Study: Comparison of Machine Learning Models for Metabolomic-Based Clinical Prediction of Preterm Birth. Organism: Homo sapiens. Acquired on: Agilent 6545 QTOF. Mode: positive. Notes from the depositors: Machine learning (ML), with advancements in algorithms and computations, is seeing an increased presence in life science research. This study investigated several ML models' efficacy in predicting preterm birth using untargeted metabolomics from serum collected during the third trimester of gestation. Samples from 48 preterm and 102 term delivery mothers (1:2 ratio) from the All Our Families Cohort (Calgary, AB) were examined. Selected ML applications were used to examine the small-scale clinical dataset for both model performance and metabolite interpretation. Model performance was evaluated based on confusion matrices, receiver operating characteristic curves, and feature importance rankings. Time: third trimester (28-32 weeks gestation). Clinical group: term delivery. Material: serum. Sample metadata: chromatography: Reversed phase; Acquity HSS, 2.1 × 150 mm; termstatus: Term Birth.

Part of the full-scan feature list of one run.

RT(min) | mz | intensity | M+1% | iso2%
0.48 | 199.976 | 5.1e2 | - | -
0.62 | 157.083 | 6.5e2 | - | -
0.74 | 151.950 | 7.3e2 | - | -
0.74 | 153.948 | 5.5e2 | - | -
0.75 | 82.014 | 3.2e3 | 13 | 16
0.75 | 151.036 | 2.0e3 | 18 | -
0.75 | 149.953 | 1.3e3 | - | -
0.75 | 126.999 | 7.9e2 | - | -
0.75 | 74.032 | 7.2e2 | - | -
0.75 | 128.019 | 1.1e3 | - | -
0.75 | 100.024 | 7.1e2 | - | -
0.75 | 74.531 | 5.2e2 | - | -
0.75 | 68.982 | 4.9e2 | - | -
0.76 | 66.019 | 7.0e2 | - | -
0.76 | 130.086 | 3.0e3 | - | -
0.76 | 309.165 | 3.0e3 | 12 | -
0.76 | 295.150 | 1.6e3 | - | -
0.76 | 133.097 | 1.5e3 | - | -
0.76 | 116.070 | 8.6e2 | - | -
0.76 | 146.081 | 6.3e2 | - | -
0.77 | 156.077 | 8.6e2 | - | -
0.78 | 331.147 | 1.1e3 | - | -
0.78 | 204.957 | 7.8e2 | - | -
0.78 | 310.186 | 6.4e2 | - | -
0.78 | 288.921 | 5.8e2 | - | -
0.78 | 220.934 | 4.9e2 | - | -
0.79 | 189.160 | 1.3e3 | - | -
0.79 | 169.095 | 1.1e3 | - | -
0.79 | 272.944 | 1.0e3 | - | -
0.79 | 340.931 | 5.6e2 | - | -
0.79 | 408.918 | 5.3e2 | - | -
0.80 | 170.093 | 6.5e2 | - | -
0.81 | 197.101 | 3.3e3 | 9 | -
0.81 | 327.051 | 1.8e3 | - | -
0.81 | 177.061 | 1.0e3 | - | -
0.81 | 353.129 | 6.9e2 | - | -
0.81 | 259.064 | 6.7e2 | - | -
0.81 | 310.912 | 6.5e2 | - | -
0.81 | 212.041 | 6.3e2 | - | -
0.82 | 906.823 | 3.2e3 | 10 | -
0.82 | 974.810 | 2.2e3 | - | -
0.82 | 668.868 | 1.2e3 | - | -
0.82 | 446.886 | 8.5e2 | - | -
0.82 | 804.842 | 7.8e2 | - | -
0.82 | 600.881 | 6.9e2 | - | -
0.82 | 872.829 | 6.6e2 | - | -
0.82 | 744.845 | 5.3e2 | - | -
0.82 | 448.178 | 1.8e3 | - | -
0.82 | 736.855 | 1.1e3 | - | -
0.82 | 378.899 | 7.8e2 | - | -
0.82 | 514.874 | 5.0e2 | - | -
0.84 | 484.053 | 2.6e3 | - | -
0.84 | 624.846 | 1.7e3 | - | -
0.84 | 552.040 | 8.1e2 | - | -
0.84 | 352.896 | 3.1e3 | - | -
0.84 | 488.871 | 2.1e3 | - | -
0.84 | 284.909 | 1.0e3 | - | -
0.84 | 422.881 | 9.2e2 | - | -
0.84 | 354.894 | 7.7e2 | - | -
0.84 | 553.167 | 5.4e2 | - | -
0.85 | 410.855 | 1.2e3 | - | -
0.85 | 342.868 | 7.8e2 | - | -
0.85 | 232.896 | 7.6e2 | - | -
0.85 | 478.842 | 7.3e2 | - | -
0.85 | 412.852 | 7.0e2 | - | -
0.85 | 480.839 | 5.7e2 | - | -
0.85 | 344.865 | 5.0e2 | - | -
0.86 | 274.881 | 5.8e2 | - | -
0.86 | 402.823 | 5.5e2 | - | -
0.86 | 400.826 | 5.2e2 | - | -
0.86 | 364.052 | 6.4e2 | - | -
0.86 | 406.037 | 5.8e2 | - | -
0.87 | 208.891 | 1.0e3 | - | -
0.87 | 317.158 | 6.4e2 | - | -
0.88 | 206.894 | 1.6e3 | - | -
0.88 | 264.851 | 6.8e2 | - | -
0.88 | 266.849 | 6.7e2 | - | -
0.89 | 137.071 | 7.8e2 | - | -
0.89 | 60.080 | 6.0e2 | - | -
0.90 | 98.057 | 8.6e2 | - | -
0.90 | 249.107 | 7.9e2 | - | -
0.90 | 383.115 | 1.9e3 | - | -
0.90 | 219.027 | 1.2e3 | - | -
0.91 | 94.065 | 2.4e3 | - | -
0.91 | 314.778 | 1.4e3 | - | -
0.91 | 193.155 | 1.3e3 | - | -
0.91 | 430.695 | 9.1e2 | - | -
0.91 | 432.692 | 8.7e2 | - | -
0.91 | 312.781 | 8.3e2 | - | -
0.91 | 316.775 | 7.1e2 | - | -
0.91 | 151.144 | 6.9e2 | - | -
0.91 | 189.134 | 6.8e2 | - | -
0.91 | 156.042 | 5.6e2 | - | -
0.91 | 548.609 | 4.7e2 | - | -
0.91 | 256.821 | 2.7e3 | - | -
0.91 | 254.823 | 1.8e3 | - | -
0.91 | 490.650 | 7.0e2 | - | -
0.91 | 96.922 | 6.9e2 | - | -
0.91 | 376.927 | 5.1e2 | - | -
0.91 | 488.654 | 4.9e2 | - | -
0.92 | 372.737 | 1.4e3 | - | -
0.92 | 374.733 | 9.8e2 | - | -
0.92 | 318.969 | 8.8e2 | - | -
0.92 | 152.023 | 7.8e2 | - | -
0.92 | 198.862 | 1.4e3 | - | -
0.92 | 258.817 | 1.1e3 | - | -
0.92 | 370.740 | 6.0e2 | - | -
0.93 | 80.948 | 3.5e3 | - | -
0.93 | 182.058 | 2.0e3 | - | -
0.93 | 196.865 | 1.7e3 | - | -
0.93 | 160.035 | 9.2e2 | - | -
0.93 | 200.859 | 4.9e2 | - | -
0.93 | 82.945 | 9.5e2 | - | -
0.93 | 230.954 | 5.6e2 | - | -
0.93 | 138.906 | 4.9e2 | - | -
0.94 | 247.201 | 1.1e3 | - | -
0.94 | 378.925 | 5.7e2 | - | -
0.95 | 203.148 | 1.4e3 | - | -
0.95 | 257.160 | 9.4e2 | - | -
0.95 | 116.107 | 6.1e2 | - | -
0.95 | 455.964 | 4.9e2 | - | -
0.95 | 204.056 | 1.3e3 | - | -
0.95 | 191.040 | 9.1e2 | - | -
0.95 | 110.060 | 8.9e2 | - | -
0.95 | 100.112 | 8.3e2 | - | -
0.96 | 276.217 | 3.4e3 | - | -
0.96 | 332.167 | 1.8e3 | 16 | -
0.96 | 180.101 | 1.4e3 | - | -
0.96 | 172.133 | 1.3e3 | - | -
0.96 | 123.092 | 1.1e3 | - | -
0.96 | 345.274 | 9.0e2 | - | -
0.96 | 102.091 | 2.3e3 | - | -
0.96 | 302.130 | 2.0e3 | - | -
0.96 | 134.118 | 1.3e3 | - | -
0.96 | 169.058 | 1.1e3 | - | -
0.96 | 208.154 | 1.1e3 | - | -
0.96 | 396.008 | 9.5e2 | - | -
0.96 | 218.174 | 9.5e2 | - | -
0.96 | 365.300 | 9.3e2 | - | -
0.96 | 215.175 | 9.0e2 | - | -
0.96 | 261.012 | 8.2e2 | - | -
0.96 | 143.118 | 8.2e2 | - | -
0.96 | 398.005 | 6.7e2 | - | -
0.96 | 270.958 | 6.6e2 | - | -
0.96 | 453.966 | 5.5e2 | - | -
0.96 | 320.966 | 5.2e2 | - | -
0.97 | 241.155 | 1.8e3 | - | -
0.97 | 176.128 | 6.6e2 | - | -
0.97 | 328.222 | 5.4e2 | - | -
0.97 | 246.206 | 5.2e2 | - | -
0.97 | 234.169 | 5.1e2 | - | -
0.97 | 190.143 | 8.2e2 | - | -
0.97 | 224.089 | 5.6e2 | - | -
0.97 | 306.151 | 5.2e2 | - | -
0.97 | 287.196 | 5.2e2 | - | -
0.97 | 90.055 | 5.2e2 | - | -
0.97 | 320.157 | 4.8e2 | - | -
0.98 | 102.127 | 1.9e3 | - | -
0.98 | 156.138 | 1.5e3 | - | -
0.98 | 213.123 | 9.0e2 | - | -
0.98 | 136.112 | 6.9e2 | - | -
0.98 | 205.068 | 5.9e2 | - | -
0.98 | 154.084 | 5.5e2 | - | -
0.98 | 446.175 | 5.3e2 | - | -
0.98 | 537.193 | 5.0e2 | - | -
0.98 | 175.119 | 8.8e2 | - | -
0.98 | 172.041 | 6.9e2 | - | -
0.99 | 147.077 | 1.8e3 | - | -
1.00 | 182.081 | 1.8e3 | - | -
1.00 | 230.158 | 1.6e3 | - | -
1.00 | 186.149 | 7.3e2 | - | -
1.00 | 269.185 | 7.2e2 | - | -
1.00 | 174.014 | 6.5e2 | - | -
1.00 | 136.075 | 4.9e2 | - | -
1.00 | 261.094 | 6.8e2 | - | -
1.01 | 263.110 | 1.4e3 | - | -
1.01 | 141.068 | 1.1e3 | - | -
1.01 | 219.084 | 1.0e3 | - | -
1.01 | 120.065 | 1.0e3 | - | -
1.01 | 212.089 | 8.8e2 | - | -
1.01 | 142.047 | 6.3e2 | - | -
1.01 | 138.054 | 2.3e3 | - | -
1.01 | 160.097 | 1.1e3 | - | -
1.01 | 202.108 | 1.1e3 | - | -
1.01 | 159.028 | 9.6e2 | - | -
1.01 | 126.055 | 6.7e2 | - | -
1.01 | 172.096 | 5.9e2 | - | -
1.01 | 174.095 | 5.0e2 | - | -
1.01 | 209.090 | 4.8e2 | - | -
1.02 | 199.113 | 2.2e3 | - | -
1.02 | 214.072 | 1.8e3 | - | -
1.02 | 205.048 | 1.4e3 | - | -
1.02 | 170.080 | 1.1e3 | - | -
1.02 | 188.128 | 1.1e3 | - | -
1.02 | 168.064 | 7.2e2 | - | -
1.02 | 152.031 | 5.0e2 | - | -
1.02 | 150.058 | 2.0e3 | - | -
1.02 | 231.084 | 1.6e3 | - | -
1.02 | 198.074 | 1.6e3 | - | -
1.02 | 220.118 | 5.0e2 | - | -
